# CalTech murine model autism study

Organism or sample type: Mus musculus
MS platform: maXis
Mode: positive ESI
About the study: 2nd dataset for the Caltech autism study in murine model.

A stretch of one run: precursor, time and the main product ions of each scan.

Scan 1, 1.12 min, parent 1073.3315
**++++ > 50 %** 537.1674	269.0882	137.0453
**+++ 15–50 %** 538.1692
**++ 4–15 %** 1053.9734	539.1741	270.0887	138.0470
**+ ≤ 4 %** 537.1104	469.0860

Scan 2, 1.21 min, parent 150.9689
**++++ > 50 %** 150.9673
**+++ 15–50 %** 132.9580
**++ 4–15 %** 146.9978	143.9523	142.9592	133.0357	128.9182	98.9724	94.1202	91.0371

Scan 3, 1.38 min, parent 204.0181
**++++ > 50 %** 176.9846	158.9781
**+++ 15–50 %** 163.0148	150.9647	98.9758
**++ 4–15 %** 188.9702	176.0161	174.9818	143.9671	132.9583

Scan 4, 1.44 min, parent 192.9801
**++++ > 50 %** 192.9786
**+++ 15–50 %** 164.9785	150.9665
**++ 4–15 %** 174.9719	137.9658	135.0451	132.9567	116.9870	107.0890	100.9927

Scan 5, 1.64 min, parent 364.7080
**++++ > 50 %** 364.7052
**+++ 15–50 %** 222.0863	185.0870	176.0887	136.0635
**++ 4–15 %** 319.0290	282.1619	256.1549	171.0783	160.0902

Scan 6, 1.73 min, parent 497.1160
**++++ > 50 %** 497.1151	428.0378	136.0616
**+++ 15–50 %** 437.1518	348.0693
**++ 4–15 %** 261.1270	231.0440	177.0340	131.0440	130.0488

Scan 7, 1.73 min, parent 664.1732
**++++ > 50 %** 664.1690	566.1938
**+++ 15–50 %** 567.2057	438.1496	437.1494	136.0595
**++ 4–15 %** 566.2924	184.1014	177.0389	155.0797

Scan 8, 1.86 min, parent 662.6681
**++++ > 50 %** 662.6677
**+++ 15–50 %** 614.7599	513.7314	414.9533	356.1479	308.1649	171.0772	147.0931	129.1083
**++ 4–15 %** 379.1646

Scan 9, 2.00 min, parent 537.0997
**++++ > 50 %** 537.0995	508.0049	428.0339	136.0630
**+++ 15–50 %** 464.1353	437.1528	293.1012	137.0604	129.1028
**++ 4–15 %** 221.0923

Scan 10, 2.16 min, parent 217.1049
**++++ > 50 %** 217.1062
**+++ 15–50 %** 192.9743	173.9809
**++ 4–15 %** 199.0340	193.9857	167.0247	155.9722	153.1322	150.9668	148.0016

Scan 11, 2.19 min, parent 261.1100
**++++ > 50 %** 261.1084
**+++ 15–50 %** 139.0740
**++ 4–15 %** 237.0264	202.9449	195.0182	193.0293	184.9981	169.0239	111.0448	98.9763

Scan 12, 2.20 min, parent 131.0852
**++++ > 50 %** 131.0857
**++ 4–15 %** 129.0705	128.0654	116.9853	116.0667	97.9907	92.0572	86.0952

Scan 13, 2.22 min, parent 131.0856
**++++ > 50 %** 131.0854
**++ 4–15 %** 119.0135	115.0545	113.9619	103.0533	98.9862	91.0594	90.0541	86.0959	86.0883

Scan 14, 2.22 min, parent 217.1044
**++++ > 50 %** 217.1046
**++ 4–15 %** 181.1190	175.9907	173.9849	171.0459	156.9617	155.9750	127.0732	117.0723	97.9909

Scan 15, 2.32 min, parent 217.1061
**++++ > 50 %** 217.1058
**++ 4–15 %** 191.9758	173.9830	173.1087	163.0411	156.9311	151.9736	150.9701	133.9186	132.9596

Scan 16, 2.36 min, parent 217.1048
**++++ > 50 %** 217.1071
**++ 4–15 %** 199.1544	181.0086	173.9836	172.1100	162.9859	158.0149	140.0652	132.9590	132.1006

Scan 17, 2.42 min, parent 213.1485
**++++ > 50 %** 195.1245	165.1257
**+++ 15–50 %** 163.0298	145.0405	141.0896	130.0880	124.0805	123.0774	105.0686	84.9499

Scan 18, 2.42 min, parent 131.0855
**++++ > 50 %** 131.0844
**+++ 15–50 %** 86.0959
**++ 4–15 %** 115.0470	89.0040
**+ ≤ 4 %** 128.0111	118.9690	113.9600	104.0075	90.9033

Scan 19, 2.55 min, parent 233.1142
**++++ > 50 %** 233.1171
**++ 4–15 %** 205.9977	200.9319	196.1067	192.9840	188.9840	184.9563	151.0422	150.9395	149.0103

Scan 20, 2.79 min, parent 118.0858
**++++ > 50 %** 118.0875
**++ 4–15 %** 93.0314	77.9304

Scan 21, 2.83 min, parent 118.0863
**++++ > 50 %** 118.0867
**++ 4–15 %** 92.0507

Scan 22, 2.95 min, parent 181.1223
**++++ > 50 %** 181.1246
**++ 4–15 %** 163.0424	159.9722	141.9625	135.1092	125.9639	122.0679	113.9676	107.0884	105.0673

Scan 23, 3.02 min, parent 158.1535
**++++ > 50 %** 158.1553
**++ 4–15 %** 150.0063	139.0742	134.9640	133.9723	132.0907	129.0697	117.9679	117.0715	116.9575

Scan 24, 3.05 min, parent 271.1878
**++++ > 50 %** 271.1884
**+++ 15–50 %** 255.1634	195.1336
**++ 4–15 %** 253.1534	218.1463	213.0938	173.0550	118.0741	106.0802	88.0773

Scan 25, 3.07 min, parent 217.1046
**++++ > 50 %** 217.1046
**++ 4–15 %** 206.0559	197.0636	196.0607	193.0101	183.0224	164.0090	121.9911	113.9659	79.0207

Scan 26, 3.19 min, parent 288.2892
**++++ > 50 %** 288.2919
**++ 4–15 %** 266.9395	256.9348	252.9736	238.1084	234.1596	218.9300	183.0364	117.0218	106.0872

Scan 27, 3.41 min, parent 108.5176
**++++ > 50 %** 105.0339	96.0087	87.0064	77.9992
**+++ 15–50 %** 98.0116

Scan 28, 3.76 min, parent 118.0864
**++++ > 50 %** 118.0866
**++ 4–15 %** 98.9758

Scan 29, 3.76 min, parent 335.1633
**++++ > 50 %** 335.1630
**++ 4–15 %** 333.2112	244.8991	239.0588	207.0892	202.9676	182.1035	151.0073	135.0837	124.9013

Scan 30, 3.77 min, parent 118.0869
**++++ > 50 %** 118.0878
**++ 4–15 %** 94.0115

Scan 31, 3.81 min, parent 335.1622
**++++ > 50 %** 335.1600
**++ 4–15 %** 314.6607	309.9937	308.9302	248.9435	244.9868	242.9081	235.0811	200.0363	169.0168

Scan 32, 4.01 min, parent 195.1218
**++++ > 50 %** 195.1186
**+++ 15–50 %** 179.9927	172.0455	161.0941	154.9690	148.1628	139.9986	135.0449	113.9392	83.0203

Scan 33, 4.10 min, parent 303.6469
**++++ > 50 %** 216.9708	184.0736	180.9597	86.0968
**+++ 15–50 %** 237.0637	192.9682	175.0192	162.9469	157.0054	149.0181

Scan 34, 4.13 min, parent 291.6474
**++++ > 50 %** 228.9782	218.9270	192.9173	184.0732	137.1027	136.9350	123.0808
**+++ 15–50 %** 212.0783	125.0011	116.9765

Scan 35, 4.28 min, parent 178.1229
**++++ > 50 %** 178.1251
**++ 4–15 %** 155.0251	149.0122	128.9649	119.0495	109.1005
**+ ≤ 4 %** 153.9698

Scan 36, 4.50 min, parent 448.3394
**++++ > 50 %** 448.3356
**++ 4–15 %** 405.0654	356.1474	326.2657	298.8265	292.9210	197.9563	175.1477	157.0480	122.1028

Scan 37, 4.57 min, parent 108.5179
**++++ > 50 %** 98.5133
**++ 4–15 %** 99.9488	98.6045	98.3465	96.5139	96.0079	95.5313	90.8988	86.7844

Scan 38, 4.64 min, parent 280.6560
**++++ > 50 %** 240.9971	228.9742	184.0742	179.1440	172.9501	163.0173	159.0493	112.9906	104.1103
**+++ 15–50 %** 177.0184

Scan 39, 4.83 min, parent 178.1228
**++++ > 50 %** 178.1246
**++ 4–15 %** 149.0111	135.9275	134.9658	131.0876	130.9997	119.0475	112.9935	110.9521

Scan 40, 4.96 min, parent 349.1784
**++++ > 50 %** 349.1774
**+++ 15–50 %** 309.9374	136.0597
**++ 4–15 %** 343.1782	330.8492	319.1971	307.8614	281.0988	172.9889	127.0765

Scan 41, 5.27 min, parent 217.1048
**++++ > 50 %** 217.1037
**++ 4–15 %** 212.0142	208.2518	195.1175	195.0192	192.9817	176.9514	174.0853	173.9851	88.0135

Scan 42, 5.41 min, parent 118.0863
**++++ > 50 %** 118.0863
**++ 4–15 %** 94.9412

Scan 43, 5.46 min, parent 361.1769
**++++ > 50 %** 361.1807
**++ 4–15 %** 322.2145	269.8800	261.0518	258.9183	246.0078	199.0707	161.0119	138.0021	121.1016

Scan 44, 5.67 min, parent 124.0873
**++++ > 50 %** 124.0878
**++ 4–15 %** 107.0609

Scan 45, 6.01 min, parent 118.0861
**++++ > 50 %** 118.0862
**++ 4–15 %** 106.0300

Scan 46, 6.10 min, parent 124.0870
**++++ > 50 %** 124.0875	94.8868

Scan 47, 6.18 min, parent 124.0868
**++++ > 50 %** 124.0853
**+++ 15–50 %** 81.0697

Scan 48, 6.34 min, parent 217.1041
**++++ > 50 %** 217.1050
**++ 4–15 %** 212.8493	202.0350	198.0111	166.0571	159.0740	143.0115	92.9003

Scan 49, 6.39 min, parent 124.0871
**++++ > 50 %** 124.0848
**++ 4–15 %** 116.9731	113.9667	97.0278	83.0614

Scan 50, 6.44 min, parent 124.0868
**++++ > 50 %** 124.0886
**++ 4–15 %** 106.0288	97.0742

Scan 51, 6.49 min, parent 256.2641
**++++ > 50 %** 256.2663
**+++ 15–50 %** 214.9909
**++ 4–15 %** 231.8971	229.9491	210.9863	197.0263	192.9107	191.9571	131.9704	115.9606

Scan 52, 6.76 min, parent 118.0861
**++++ > 50 %** 118.0858
**++ 4–15 %** 117.9612	117.0713	116.9606

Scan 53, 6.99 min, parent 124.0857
**++++ > 50 %** 124.0863
**+++ 15–50 %** 80.0496

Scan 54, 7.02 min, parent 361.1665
**++++ > 50 %** 361.1699	189.0040
**+++ 15–50 %** 359.1722	229.0430	225.0513	223.0256	209.0070	167.0000	155.0029	136.0629

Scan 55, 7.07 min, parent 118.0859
**++++ > 50 %** 118.0868
**+++ 15–50 %** 116.9738
**++ 4–15 %** 118.1202	117.9585	116.9418

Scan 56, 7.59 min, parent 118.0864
**++++ > 50 %** 118.0864
**+ ≤ 4 %** 94.9397

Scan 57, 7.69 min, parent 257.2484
**++++ > 50 %** 255.1708	239.1383	233.9013	232.8748	176.0669	167.1360	149.1312	115.0726	90.9466	89.0590

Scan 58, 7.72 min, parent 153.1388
**++++ > 50 %** 153.1390
**++ 4–15 %** 143.9784	135.9258	128.9848	126.9770	113.9421	110.9740

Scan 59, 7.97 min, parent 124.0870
**++++ > 50 %** 124.0883	123.0549
**++ 4–15 %** 124.0593	124.0205	123.9643	123.1161	123.0878

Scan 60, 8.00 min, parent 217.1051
**++++ > 50 %** 217.1050
**++ 4–15 %** 175.9510	174.9541	153.9391	133.9332	110.0734

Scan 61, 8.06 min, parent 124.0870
**++++ > 50 %** 124.0884
**+++ 15–50 %** 115.9589

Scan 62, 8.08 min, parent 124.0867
**++++ > 50 %** 124.0862
**++ 4–15 %** 115.9623

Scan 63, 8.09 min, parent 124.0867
**++++ > 50 %** 124.0869
**++ 4–15 %** 115.9624

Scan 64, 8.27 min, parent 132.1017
**++++ > 50 %** 132.1036
**+++ 15–50 %** 120.0253	112.0146	97.0108	86.0984
**++ 4–15 %** 121.9713	111.0216	110.0140	100.0127
**+ ≤ 4 %** 93.0403

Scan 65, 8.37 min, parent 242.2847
**++++ > 50 %** 242.2867
**++ 4–15 %** 217.8661	205.1975	204.0345	197.9938	160.9474	160.9177	85.1013

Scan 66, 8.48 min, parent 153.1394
**++++ > 50 %** 153.1394
**++ 4–15 %** 138.1132	138.0903	98.0594

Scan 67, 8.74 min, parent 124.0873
**++++ > 50 %** 124.0878
**++ 4–15 %** 80.0488

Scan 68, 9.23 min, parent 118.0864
**++++ > 50 %** 118.0862
**+ ≤ 4 %** 107.9374

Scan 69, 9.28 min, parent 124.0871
**++++ > 50 %** 124.0882
**+++ 15–50 %** 124.0544	123.0539
**++ 4–15 %** 123.9633	123.0882

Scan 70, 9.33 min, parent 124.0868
**++++ > 50 %** 124.0870
**++ 4–15 %** 115.9686

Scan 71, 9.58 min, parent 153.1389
**++++ > 50 %** 153.1395
**++ 4–15 %** 143.9459	117.9537

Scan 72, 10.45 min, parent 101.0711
**++++ > 50 %** 101.0695
**++ 4–15 %** 89.0010

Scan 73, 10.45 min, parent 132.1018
**++++ > 50 %** 132.1037
**+++ 15–50 %** 120.0260	100.0119	86.0983
**++ 4–15 %** 116.9750	115.9631	111.0193	97.0107	88.0051

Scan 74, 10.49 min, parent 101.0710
**++++ > 50 %** 101.0709
**++ 4–15 %** 98.0072

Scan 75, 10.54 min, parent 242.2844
**++++ > 50 %** 242.2807
**+++ 15–50 %** 122.0562
**++ 4–15 %** 216.9467	200.1036	200.0143	199.2030	184.9843	114.9812	86.0944	85.1022

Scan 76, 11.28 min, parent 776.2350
**++++ > 50 %** 445.1215	371.1021	356.0712	355.0692
**+++ 15–50 %** 429.0858	359.0292	299.0612	297.0785	285.0111	223.0627

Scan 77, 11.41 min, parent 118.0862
**++++ > 50 %** 118.0869
**+++ 15–50 %** 76.9346

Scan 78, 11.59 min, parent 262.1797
**++++ > 50 %** 262.1829
**+++ 15–50 %** 206.1239
**++ 4–15 %** 245.1561	243.8438	205.0188	202.9689	194.0125	176.0031	146.0702	135.1036

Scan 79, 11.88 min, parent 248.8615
**++++ > 50 %** 247.1646	124.0860
**+++ 15–50 %** 125.0894	80.9465
**++ 4–15 %** 216.8763	214.0633	206.1369	184.8862	165.1323	162.9016

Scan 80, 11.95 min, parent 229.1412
**++++ > 50 %** 229.1393
**++ 4–15 %** 200.1642	189.0141	186.9764	181.9762	156.0846	154.0521	145.9547	139.9996	119.9718

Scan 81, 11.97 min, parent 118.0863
**++++ > 50 %** 118.0863
**+++ 15–50 %** 116.9714
**++ 4–15 %** 117.9581	117.1086	117.0747

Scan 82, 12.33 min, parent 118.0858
**++++ > 50 %** 118.0869
**++ 4–15 %** 95.8630

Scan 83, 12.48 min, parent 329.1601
**++++ > 50 %** 327.2489	327.1820	265.8880	175.1244
**+++ 15–50 %** 283.1539	253.0316	231.0290	197.0835	193.1529	90.9695

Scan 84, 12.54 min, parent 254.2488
**++++ > 50 %** 254.2478
**+++ 15–50 %** 247.9612	212.2340
**++ 4–15 %** 225.2860	221.9850	196.8670	196.8012	182.1853	162.0515	138.9051

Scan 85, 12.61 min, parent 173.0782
**++++ > 50 %** 173.0775
**++ 4–15 %** 133.9711	131.9284	131.0822	125.9945	116.0539	113.0778	109.1019

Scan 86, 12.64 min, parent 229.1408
**++++ > 50 %** 229.1385
**++ 4–15 %** 211.1408	186.9816	171.0684	163.9676	148.0881	141.9856	120.1455	109.0618

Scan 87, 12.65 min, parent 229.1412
**++++ > 50 %** 229.1408
**++ 4–15 %** 181.9827	168.0409	163.9704	163.9482	149.0714	148.0827	146.9561	129.9792	107.9581

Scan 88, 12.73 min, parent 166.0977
**++++ > 50 %** 166.0999
**+++ 15–50 %** 149.0799	148.0858	124.0858	107.9658
**++ 4–15 %** 136.0827	96.9190	83.0606

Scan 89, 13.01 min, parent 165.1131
**++++ > 50 %** 165.1112
**+++ 15–50 %** 124.0881	83.0623
**++ 4–15 %** 149.0893	148.0850	125.0962	123.0790	114.1423	111.0905	80.9472

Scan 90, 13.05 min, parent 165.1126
**++++ > 50 %** 165.1098
**+++ 15–50 %** 147.0909	124.0841
**++ 4–15 %** 148.0909	129.0733	121.0810	108.0538	98.0764	83.0813	83.0597

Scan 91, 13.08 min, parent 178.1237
**++++ > 50 %** 178.1245
**++ 4–15 %** 171.9569	135.0694	122.0601	119.0512	98.9880
**+ ≤ 4 %** 82.0769	80.9483

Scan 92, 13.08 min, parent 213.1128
**++++ > 50 %** 213.1120	130.0861
**++ 4–15 %** 211.0355	195.0945	176.0515	174.0827	171.1930	152.1057	131.9725	130.0415

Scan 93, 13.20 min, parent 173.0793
**++++ > 50 %** 173.0776
**++ 4–15 %** 131.9295	131.0707	87.0430

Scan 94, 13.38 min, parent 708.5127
**++++ > 50 %** 708.5120	663.4525
**+++ 15–50 %** 664.4521	608.3892	607.3797	551.3300	496.2720	495.2637	439.2073	383.1472

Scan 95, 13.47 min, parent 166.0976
**++++ > 50 %** 166.0997
**+++ 15–50 %** 125.0859	124.0845	107.0593
**++ 4–15 %** 148.0866

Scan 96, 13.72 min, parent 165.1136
**++++ > 50 %** 165.1154
**+++ 15–50 %** 124.0864	83.0605
**++ 4–15 %** 148.0826	145.9544	138.0900	111.0959	109.0761	80.9446

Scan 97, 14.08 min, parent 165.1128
**++++ > 50 %** 165.1156
**+++ 15–50 %** 124.0873
**++ 4–15 %** 148.0886	140.9530	136.0994	125.0822	116.0133	106.9063	85.0590	82.9459

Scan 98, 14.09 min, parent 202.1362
**++++ > 50 %** 202.1367	120.0584
**+++ 15–50 %** 80.9490
**++ 4–15 %** 190.0488	183.1012	153.0159	150.9748	145.1027	135.0038	131.9764

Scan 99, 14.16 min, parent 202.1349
**++++ > 50 %** 120.0588
**+++ 15–50 %** 135.0008	122.0534
**++ 4–15 %** 160.0943	143.9754	142.0878	132.9930	120.0845	101.0607	98.0696

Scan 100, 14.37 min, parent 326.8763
**++++ > 50 %** 158.9641	90.9765
**+++ 15–50 %** 228.9048	123.0431	117.0770
**++ 4–15 %** 261.9592	261.8880	233.8994	171.0978	126.9714
